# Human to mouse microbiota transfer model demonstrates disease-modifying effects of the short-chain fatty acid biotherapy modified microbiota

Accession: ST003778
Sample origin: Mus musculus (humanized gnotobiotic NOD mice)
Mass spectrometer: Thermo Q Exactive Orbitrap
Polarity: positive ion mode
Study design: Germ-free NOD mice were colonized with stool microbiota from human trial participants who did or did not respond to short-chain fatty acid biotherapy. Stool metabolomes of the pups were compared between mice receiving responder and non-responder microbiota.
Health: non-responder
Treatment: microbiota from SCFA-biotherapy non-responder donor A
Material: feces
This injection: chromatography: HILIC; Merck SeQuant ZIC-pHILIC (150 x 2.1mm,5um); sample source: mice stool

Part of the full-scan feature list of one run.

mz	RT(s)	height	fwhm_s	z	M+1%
246.1452	640	2.9e6	15	-	-
454.1932	640	2.1e6	69	-	-
231.0977	640	1.6e6	20	-	-
342.1188	640	1.4e6	58	-	-
316.1523	640	1.3e6	18	-	-
238.1286	640	1.3e6	20	-	-
164.0710	640	1.3e6	7	-	-
385.1605	640	1.2e6	21	-	-
189.0875	641	4.6e6	32	-	-
368.1334	641	3.1e6	24	-	-
345.2500	641	2.6e6	21	-	-
233.1005	641	2.0e6	15	-	-
164.0922	642	5.0e6	19	-	-
227.1394	642	4.6e6	21	-	-
308.1352	642	4.4e6	25	-	-
211.1182	642	2.0e6	16	-	-
386.1444	642	1.3e6	58	-	-
250.0934	642	1.3e6	60	-	-
395.1808	642	1.1e6	12	-	-
350.1616	642	1.1e6	5	-	-
209.0923	642	1.0e6	25	-	-
331.1502	643	2.1e6	15	-	-
432.2456	643	1.6e6	21	-	-
291.1556	643	1.4e6	60	-	-
186.0872	643	1.3e6	14	-	-
293.1131	643	1.2e6	28	-	-
432.2143	643	1.1e6	12	-	-
346.1493	643	1.0e6	5	-	-
202.0539	644	1.2e6	8	-	-
369.1331	644	1.2e6	5	-	-
365.2188	644	1.2e6	13	-	-
192.0661	644	1.0e6	20	-	-
159.0767	645	3.6e6	23	-	-
255.0863	645	1.3e6	31	-	-
393.1636	645	1.2e6	6	-	-
233.1126	645	1.2e6	9	-	-
280.0928	645	1.0e6	25	-	-
191.0539	646	2.8e6	15	-	-
208.0342	646	2.7e6	10	-	-
252.0248	646	2.7e6	15	-	-
